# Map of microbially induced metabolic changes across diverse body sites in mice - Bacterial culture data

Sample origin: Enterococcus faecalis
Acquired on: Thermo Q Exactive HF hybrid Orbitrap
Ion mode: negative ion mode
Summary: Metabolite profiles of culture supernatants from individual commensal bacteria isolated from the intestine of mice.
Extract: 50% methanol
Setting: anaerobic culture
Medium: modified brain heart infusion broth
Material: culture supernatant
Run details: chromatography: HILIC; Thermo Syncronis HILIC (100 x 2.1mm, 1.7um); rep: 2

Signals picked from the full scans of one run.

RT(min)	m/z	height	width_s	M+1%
3.93	245.817	2.8e4	5	-
3.93	156.066	2.6e4	9	-
3.93	290.862	2.3e4	10	-
3.93	185.844	2.2e4	8	-
3.93	285.839	2.0e4	3	-
3.93	343.081	1.9e4	3	-
3.93	268.821	1.8e4	3	-
3.93	313.868	1.7e4	3	-
3.93	121.913	1.7e4	11	-
3.93	203.905	1.6e4	5	-
3.93	208.851	1.6e4	2	-
3.93	97.968	1.2e4	9	-
3.93	272.997	1.1e4	4	-
3.93	200.880	1.1e4	5	-
3.95	289.830	5.9e4	3	-
3.95	182.873	5.3e4	9	-
3.95	304.046	2.9e4	6	-
3.95	169.988	2.9e4	11	-
3.95	201.926	2.7e4	5	-
3.95	259.900	2.5e4	3	-
3.95	226.829	2.4e4	22	-
3.95	236.894	2.4e4	9	-
3.95	239.827	2.3e4	7	-
3.95	89.031	2.1e4	14	-
3.95	179.879	2.1e4	11	-
3.95	274.857	1.5e4	4	-
3.95	214.934	1.3e4	8	-
3.95	251.851	1.2e4	5	-
3.95	372.095	1.2e4	7	-
3.95	229.118	1.2e4	12	-
3.96	114.055	9.4e4	6	-
3.96	89.040	7.6e4	3	-
3.96	89.038	2.8e4	6	-
3.97	222.810	6.5e4	4	-
3.97	276.053	4.6e4	5	-
3.97	184.072	4.0e4	9	-
3.97	291.957	2.9e4	6	-
3.98	116.920	1.1e5	7	-
3.98	117.928	8.0e4	24	-
3.98	232.974	7.3e4	61	11
